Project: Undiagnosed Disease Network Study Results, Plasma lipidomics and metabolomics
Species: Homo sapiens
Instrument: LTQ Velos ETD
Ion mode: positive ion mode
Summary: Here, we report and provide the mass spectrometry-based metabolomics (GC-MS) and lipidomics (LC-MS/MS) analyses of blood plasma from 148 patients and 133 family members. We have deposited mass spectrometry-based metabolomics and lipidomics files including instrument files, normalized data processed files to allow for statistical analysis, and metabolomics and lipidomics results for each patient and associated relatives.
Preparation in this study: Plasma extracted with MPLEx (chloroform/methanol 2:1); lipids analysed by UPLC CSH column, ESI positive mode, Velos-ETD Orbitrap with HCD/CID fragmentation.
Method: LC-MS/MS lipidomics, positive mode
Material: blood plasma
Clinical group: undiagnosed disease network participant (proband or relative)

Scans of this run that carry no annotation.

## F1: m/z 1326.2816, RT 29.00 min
>50%: 1071.940 1083.625 1268.956 1288.875 1310.119 1313.102 | 15-50%: 908.664 958.498 1290.595 1297.142

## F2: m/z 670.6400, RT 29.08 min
>50%: 303.253 | 15-50%: 369.235 370.361 371.287 | 4-15%: 283.166 555.432 576.241 612.372 652.608 | <4%: 653.537

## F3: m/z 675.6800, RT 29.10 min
>50%: 305.187 306.177 | 15-50%: 307.154 | 4-15%: 369.338 370.318 371.406 657.567 | <4%: 619.225

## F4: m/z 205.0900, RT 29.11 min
>50%: 148.908 | 15-50%: 135.036 | 4-15%: 93.040 95.068 107.095 109.075 121.100 123.020 | <4%: 97.093 163.132

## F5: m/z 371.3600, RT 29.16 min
>50%: 162.126 204.188 234.234 244.249 245.243 258.275 259.318 260.273 274.333 | 15-50%: 288.320

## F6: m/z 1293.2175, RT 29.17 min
>50%: 1041.708 | 15-50%: 1039.878 1040.557 1059.663 1081.600 1083.843 1205.281 1275.285 | 4-15%: 1233.003 1259.419

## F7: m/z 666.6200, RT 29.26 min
>50%: 369.314 | 15-50%: 610.343 631.574 648.446 649.465 | 4-15%: 311.260 554.394 608.617 609.396 630.658

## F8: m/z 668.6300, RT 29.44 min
>50%: 283.263 311.294 | 4-15%: 149.086 173.963 230.981 254.082 276.089 329.924 432.192 597.940

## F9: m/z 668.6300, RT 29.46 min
>50%: 283.166 311.228 650.431 651.465 | 15-50%: 533.029 608.338 609.624 610.430 632.795 659.926

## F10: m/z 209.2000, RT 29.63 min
>50%: 148.926 166.921 190.939 | 15-50%: 182.134 | 4-15%: 100.070 139.032 | <4%: 151.944 153.086 191.796

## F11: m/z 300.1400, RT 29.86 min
>50%: 239.992 | 15-50%: 190.956 245.164 255.319 282.183 | 4-15%: 168.003 186.157 201.256 237.142 241.016

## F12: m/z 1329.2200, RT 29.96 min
>50%: 675.594 676.666 1329.239 | 15-50%: 1311.101 | 4-15%: 1020.849 1269.014 1270.968 1292.773 1301.022 1312.031

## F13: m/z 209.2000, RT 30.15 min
>50%: 148.954 166.922 191.071 | 4-15%: 139.019 182.102 190.113 | <4%: 153.183

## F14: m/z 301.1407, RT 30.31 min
>50%: 240.151 245.222 | 15-50%: 259.114 283.117 | 4-15%: 98.089 159.006 170.942 187.075 199.023 284.210

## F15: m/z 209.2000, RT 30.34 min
>50%: 149.002 166.958 190.992 | 4-15%: 139.158

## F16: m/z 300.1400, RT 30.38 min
>50%: 245.066 282.341 283.227 | 15-50%: 114.016 179.114 181.157 241.188 258.100 | 4-15%: 182.018 254.187

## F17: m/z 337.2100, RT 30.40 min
>50%: 319.217 | 15-50%: 261.150 277.197 301.197 320.323 | 4-15%: 263.305 279.181 281.168 291.233 309.294

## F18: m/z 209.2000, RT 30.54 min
>50%: 148.995 191.010 | 15-50%: 166.981 | 4-15%: 139.067 182.209 | <4%: 167.918

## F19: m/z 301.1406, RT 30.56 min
>50%: 245.181 283.305 | 15-50%: 152.995 158.948 170.959 200.909 213.168 239.199 243.059 272.979

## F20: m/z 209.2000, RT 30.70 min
>50%: 148.983 166.982 190.984 | 4-15%: 139.173 182.225 | <4%: 167.837

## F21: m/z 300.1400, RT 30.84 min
>50%: 239.836 | 15-50%: 158.988 281.926 283.208 | 4-15%: 222.228 | <4%: 139.152 180.103 272.254

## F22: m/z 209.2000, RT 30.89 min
>50%: 148.991 191.168 | 15-50%: 167.006 | 4-15%: 139.101 | <4%: 100.115 135.108 153.187

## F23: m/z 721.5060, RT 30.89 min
>50%: 371.162 595.340 | 15-50%: 123.043 167.986 181.082 357.142 385.174 435.673 589.787 701.935

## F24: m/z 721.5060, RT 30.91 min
>50%: 595.367 661.567 702.876 703.577 704.473 | 15-50%: 586.073 591.439 636.373 637.073 660.857

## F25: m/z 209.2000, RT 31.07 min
>50%: 148.947 166.989 190.980 | 4-15%: 139.028 182.197 | <4%: 167.958 192.211

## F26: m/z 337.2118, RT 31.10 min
>50%: 319.163 | 15-50%: 249.162 261.144 263.187 277.051 278.097 278.999 293.254 301.331 320.069

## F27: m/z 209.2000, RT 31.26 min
>50%: 148.943 190.941 | 15-50%: 166.945 182.121 | 4-15%: 139.011 | <4%: 100.104 153.109 163.115

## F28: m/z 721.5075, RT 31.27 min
>50%: 181.083 197.080 357.147 365.781 372.165 411.926 595.338 650.895 659.515 693.399

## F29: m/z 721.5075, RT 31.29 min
>50%: 595.298 703.609 | 15-50%: 585.272 586.107 636.374 661.299 663.214 685.482 702.411 704.623

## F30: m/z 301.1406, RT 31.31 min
>50%: 240.120 245.202 301.139 | 15-50%: 141.064 159.057 171.021 213.255 227.212 241.989 283.228
